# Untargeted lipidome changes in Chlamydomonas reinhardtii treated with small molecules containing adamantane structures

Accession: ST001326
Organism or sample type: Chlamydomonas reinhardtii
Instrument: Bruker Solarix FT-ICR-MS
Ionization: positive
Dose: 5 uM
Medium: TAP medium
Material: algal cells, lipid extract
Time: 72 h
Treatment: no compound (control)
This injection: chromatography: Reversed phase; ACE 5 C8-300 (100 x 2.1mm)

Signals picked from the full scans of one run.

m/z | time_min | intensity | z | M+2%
189.641 | 25.21 | 3.1e6 | - | -
952.573 | 25.22 | 3.9e6 | - | -
247.501 | 25.22 | 2.7e6 | - | -
1487.966 | 25.22 | 2.2e6 | - | -
601.471 | 25.22 | 2.2e6 | - | -
859.593 | 25.22 | 2.0e6 | - | -
1212.993 | 25.22 | 1.8e6 | - | -
602.511 | 25.23 | 2.8e6 | - | -
741.917 | 25.23 | 2.4e6 | 1 | -
185.628 | 25.23 | 1.8e6 | - | -
816.497 | 25.25 | 4.5e6 | 1 | -
183.138 | 25.25 | 3.4e6 | - | -
2227.357 | 25.25 | 2.9e6 | 1 | -
408.288 | 25.25 | 2.7e6 | 2 | -
2225.414 | 25.25 | 2.4e6 | 1 | -
247.512 | 25.25 | 2.2e6 | 3 | -
764.482 | 25.25 | 1.9e6 | 1 | -
252.870 | 25.26 | 5.5e6 | 3 | -
253.186 | 25.26 | 3.6e6 | - | -
1297.061 | 25.26 | 2.5e6 | - | -
816.434 | 25.26 | 2.4e6 | - | -
953.576 | 25.26 | 1.9e6 | - | -
732.337 | 25.27 | 6.7e6 | - | -
744.471 | 25.27 | 6.5e6 | 1 | -
189.645 | 25.27 | 5.2e6 | - | -
744.369 | 25.27 | 2.0e6 | - | -
1483.373 | 25.28 | 1.6e6 | - | -
379.312 | 25.29 | 6.4e6 | - | -
189.650 | 25.29 | 4.2e6 | - | -
1500.055 | 25.29 | 3.3e6 | 1 | 43
742.010 | 25.29 | 2.7e6 | 1 | -
189.892 | 25.29 | 2.4e6 | - | -
952.500 | 25.29 | 2.0e6 | - | -
252.852 | 25.30 | 6.1e6 | - | -
379.754 | 25.30 | 4.4e6 | 2 | -
371.755 | 25.30 | 4.2e6 | - | -
1516.106 | 25.30 | 3.8e6 | 1 | -
435.777 | 25.30 | 3.7e6 | 2 | -
371.227 | 25.30 | 2.8e6 | 2 | -
253.180 | 25.30 | 2.6e6 | - | -
1445.584 | 25.30 | 2.3e6 | 1 | 42
758.216 | 25.30 | 2.1e6 | - | -
379.245 | 25.30 | 2.0e6 | - | -
843.637 | 25.30 | 1.9e6 | - | -
189.896 | 25.30 | 1.8e6 | - | -
759.660 | 25.31 | 4.9e6 | - | -
742.286 | 25.31 | 3.4e6 | 1 | -
705.463 | 25.31 | 2.8e6 | - | -
183.397 | 25.31 | 2.0e6 | - | -
1472.934 | 25.31 | 2.0e6 | - | -
1625.027 | 25.31 | 1.8e6 | - | -
742.702 | 25.31 | 1.7e6 | - | -
1936.703 | 25.32 | 5.8e6 | - | -
247.506 | 25.32 | 3.3e6 | 3 | -
1472.010 | 25.32 | 2.7e6 | 1 | -
791.622 | 25.32 | 2.2e6 | - | -
1440.074 | 25.32 | 2.0e6 | - | -
189.642 | 25.33 | 5.0e6 | - | -
761.565 | 25.33 | 4.2e6 | - | -
704.491 | 25.33 | 3.9e6 | - | -
183.133 | 25.33 | 3.9e6 | - | -
894.494 | 25.33 | 1.9e6 | - | -
1445.769 | 25.33 | 1.8e6 | 1 | -
704.412 | 25.33 | 1.8e6 | - | -
743.366 | 25.35 | 7.1e6 | - | -
744.503 | 25.35 | 6.5e6 | 1 | -
1936.682 | 25.35 | 5.7e6 | - | -
704.512 | 25.35 | 3.2e6 | - | -
154.873 | 25.35 | 2.8e6 | - | -
704.459 | 25.36 | 5.5e6 | - | -
252.846 | 25.36 | 5.1e6 | - | -
790.492 | 25.36 | 4.3e6 | 1 | -
1439.070 | 25.36 | 3.6e6 | - | -
1473.618 | 25.36 | 2.0e6 | 1 | -
704.361 | 25.36 | 1.8e6 | 1 | -
1438.024 | 25.37 | 4.3e6 | - | -
1489.664 | 25.37 | 4.3e6 | 1 | 51
1490.878 | 25.37 | 4.0e6 | 1 | -
730.473 | 25.37 | 3.2e6 | 1 | -
705.493 | 25.37 | 2.7e6 | - | -
758.722 | 25.38 | 5.2e6 | - | -
758.780 | 25.38 | 3.5e6 | - | -
1924.230 | 25.38 | 3.1e6 | - | -
1624.993 | 25.38 | 2.6e6 | - | -
379.238 | 25.38 | 2.5e6 | - | -
730.500 | 25.39 | 3.4e6 | 1 | -
758.836 | 25.39 | 2.5e6 | - | -
1437.002 | 25.39 | 2.3e6 | - | -
1473.825 | 25.39 | 1.9e6 | 1 | -
745.060 | 25.39 | 1.8e6 | 2 | -
758.895 | 25.39 | 1.7e6 | - | -
1928.366 | 25.40 | 4.2e6 | - | -
1489.865 | 25.40 | 3.3e6 | - | -
758.224 | 25.40 | 3.3e6 | - | -
1493.070 | 25.41 | 3.6e6 | 1 | -
1604.064 | 25.41 | 2.7e6 | 1 | -
732.878 | 25.41 | 2.4e6 | - | -
1466.881 | 25.41 | 2.0e6 | - | -
926.556 | 25.42 | 8.0e6 | 1 | -
732.772 | 25.42 | 3.8e6 | - | -
379.321 | 25.42 | 3.1e6 | - | -
1626.018 | 25.42 | 2.9e6 | 1 | -
1435.949 | 25.42 | 2.5e6 | - | -
730.528 | 25.42 | 2.4e6 | - | -
1488.060 | 25.42 | 1.8e6 | - | -
732.797 | 25.43 | 3.4e6 | 3 | -
732.949 | 25.43 | 2.4e6 | - | -
367.296 | 25.43 | 2.2e6 | - | -
1463.389 | 25.45 | 5.5e6 | 1 | 58
734.365 | 25.45 | 5.4e6 | - | -
1463.749 | 25.45 | 5.1e6 | - | -
183.406 | 25.45 | 2.9e6 | - | -
732.893 | 25.45 | 2.6e6 | - | -
732.130 | 25.45 | 2.3e6 | - | -
732.012 | 25.45 | 2.0e6 | - | -
733.096 | 25.45 | 1.9e6 | - | -
734.011 | 25.45 | 1.8e6 | - | -
395.305 | 25.46 | 7.3e6 | - | -
183.399 | 25.46 | 6.7e6 | - | -
183.389 | 25.46 | 6.7e6 | - | -
183.397 | 25.46 | 6.5e6 | - | -
733.800 | 25.46 | 4.8e6 | - | -
183.409 | 25.46 | 2.2e6 | - | -
1462.033 | 25.46 | 1.8e6 | 1 | -
732.144 | 25.47 | 2.8e6 | - | -
1436.016 | 25.47 | 2.8e6 | - | -
1487.057 | 25.47 | 2.6e6 | - | -
732.919 | 25.47 | 2.0e6 | - | -
647.968 | 25.47 | 1.7e6 | - | -
731.525 | 25.48 | 5.4e6 | - | -
367.250 | 25.48 | 3.1e6 | - | -
732.863 | 25.48 | 2.4e6 | - | -
735.599 | 25.48 | 2.2e6 | - | -
734.063 | 25.48 | 2.1e6 | - | -
1396.971 | 25.48 | 2.1e6 | - | -
733.245 | 25.49 | 6.2e6 | - | -
733.857 | 25.49 | 3.1e6 | - | -
1486.017 | 25.49 | 2.8e6 | - | -
732.171 | 25.49 | 2.7e6 | - | -
183.385 | 25.49 | 2.5e6 | - | -
366.842 | 25.49 | 2.3e6 | - | -
733.016 | 25.49 | 2.3e6 | - | -
734.765 | 25.49 | 2.2e6 | - | -
154.865 | 25.49 | 2.2e6 | - | -
1466.678 | 25.49 | 2.1e6 | - | -
734.118 | 25.49 | 2.0e6 | - | -
732.040 | 25.50 | 4.8e6 | - | -
1464.292 | 25.50 | 3.3e6 | - | -
731.957 | 25.50 | 2.9e6 | 1 | -
154.870 | 25.50 | 2.8e6 | - | -
734.231 | 25.50 | 2.7e6 | - | -
732.932 | 25.50 | 2.4e6 | - | -
1627.022 | 25.50 | 2.2e6 | 1 | -
647.033 | 25.50 | 1.7e6 | - | -
790.424 | 25.51 | 5.9e6 | - | -
733.191 | 25.51 | 3.9e6 | - | -
395.807 | 25.51 | 3.2e6 | - | -
733.912 | 25.51 | 2.2e6 | - | -
244.862 | 25.51 | 2.0e6 | - | -
732.905 | 25.51 | 1.9e6 | - | -
732.824 | 25.52 | 3.1e6 | - | -
817.626 | 25.55 | 5.2e6 | 1 | -
733.205 | 25.55 | 4.0e6 | - | -
893.494 | 25.55 | 3.1e6 | - | -
395.305 | 25.56 | 7.4e6 | - | -
792.595 | 25.56 | 5.8e6 | 1 | -
1394.961 | 25.56 | 4.2e6 | 1 | -
732.783 | 25.56 | 3.9e6 | - | -
732.850 | 25.56 | 2.3e6 | - | -
244.184 | 25.57 | 5.4e6 | - | -
1932.523 | 25.57 | 5.2e6 | - | -
791.427 | 25.57 | 3.4e6 | 1 | -
860.629 | 25.58 | 7.7e6 | 1 | 28
706.497 | 25.58 | 4.8e6 | - | -
926.327 | 25.59 | 1.9e6 | - | -
379.782 | 25.61 | 5.4e6 | - | -
154.872 | 25.61 | 3.6e6 | - | -
755.526 | 25.61 | 3.5e6 | - | -
244.855 | 25.61 | 3.0e6 | - | -
894.497 | 25.61 | 2.5e6 | - | -
395.298 | 25.61 | 2.3e6 | 2 | -
754.485 | 25.62 | 7.9e6 | 1 | -
926.491 | 25.62 | 6.1e6 | 1 | 21
817.581 | 25.62 | 5.6e6 | 1 | -
732.240 | 25.62 | 5.2e6 | - | -
816.558 | 25.62 | 4.2e6 | - | -
873.475 | 25.62 | 3.5e6 | - | -
1924.223 | 25.62 | 3.0e6 | - | -
1945.082 | 25.62 | 3.0e6 | - | -
754.375 | 25.62 | 2.3e6 | 1 | -
860.435 | 25.62 | 2.2e6 | 1 | -
732.193 | 25.62 | 2.1e6 | - | -
1936.690 | 25.63 | 5.8e6 | - | -
154.873 | 25.63 | 4.1e6 | - | -
183.133 | 25.65 | 5.1e6 | - | -
154.875 | 25.65 | 3.6e6 | - | -
758.647 | 25.65 | 2.8e6 | - | -
263.539 | 25.65 | 2.4e6 | - | -
817.519 | 25.65 | 1.7e6 | - | -
154.879 | 25.65 | 1.6e6 | - | -
